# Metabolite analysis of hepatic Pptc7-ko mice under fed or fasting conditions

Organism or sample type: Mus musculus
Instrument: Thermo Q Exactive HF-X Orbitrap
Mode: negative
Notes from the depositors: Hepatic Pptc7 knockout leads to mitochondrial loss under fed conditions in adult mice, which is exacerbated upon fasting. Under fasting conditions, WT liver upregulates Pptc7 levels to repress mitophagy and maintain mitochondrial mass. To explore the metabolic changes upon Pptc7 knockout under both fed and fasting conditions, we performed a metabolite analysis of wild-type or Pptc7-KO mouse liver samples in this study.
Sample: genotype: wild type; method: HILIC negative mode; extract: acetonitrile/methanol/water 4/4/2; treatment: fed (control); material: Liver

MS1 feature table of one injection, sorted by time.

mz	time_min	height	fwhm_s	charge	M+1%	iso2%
155.125	19.83	2.5e6	6	-	-	-
173.103	19.83	2.0e6	5	1	9	-
95.979	19.83	1.7e6	23	-	-	-
232.694	19.83	1.6e6	15	-	-	-
140.908	19.83	1.6e6	15	-	-	-
233.152	19.83	1.2e6	5	1	13	-
141.123	19.83	1.2e6	5	-	-	-
146.849	19.83	6.7e5	10	-	-	-
94.920	19.83	6.4e5	15	-	-	-
120.037	19.86	1.1e6	2	-	-	-
127.000	19.86	1.0e6	139	-	-	-
120.037	19.94	1.2e6	6	-	-	-
124.007	19.94	2.8e6	2	-	-	-
128.034	19.94	8.7e5	37	-	-	-
155.038	19.94	8.5e5	11	-	-	-
79.956	19.97	2.9e6	6	-	-	-
120.037	20.07	1.2e6	2	-	-	-
154.966	20.13	9.2e5	11	-	-	-
140.985	20.14	1.4e6	5	-	-	-
111.946	20.14	1.3e6	9	-	-	-
88.039	20.17	1.7e6	145	-	-	-
136.935	20.17	6.8e5	20	-	-	-
79.956	20.18	3.5e6	5	-	-	-
136.990	20.18	2.6e6	44	-	-	-
124.007	20.18	1.8e6	6	-	-	-
103.039	20.18	7.6e5	76	-	-	-
140.985	20.19	1.6e6	7	-	-	-
101.024	20.20	1.4e6	53	-	-	-
134.046	20.20	1.4e6	20	-	-	-
155.038	20.24	7.8e5	9	-	-	-
82.953	20.24	3.8e6	19	-	-	-
76.969	20.24	1.1e6	39	-	-	-
88.987	20.28	1.6e6	87	-	-	-
120.037	20.28	1.3e6	13	-	-	-
156.990	20.30	4.4e6	473	-	-	-
154.968	20.31	8.1e5	3	-	-	-
120.037	20.37	1.2e6	3	-	-	-
127.000	20.38	9.7e5	80	-	-	-
154.967	20.48	8.3e5	3	-	-	-
79.956	20.52	3.1e6	5	-	-	-
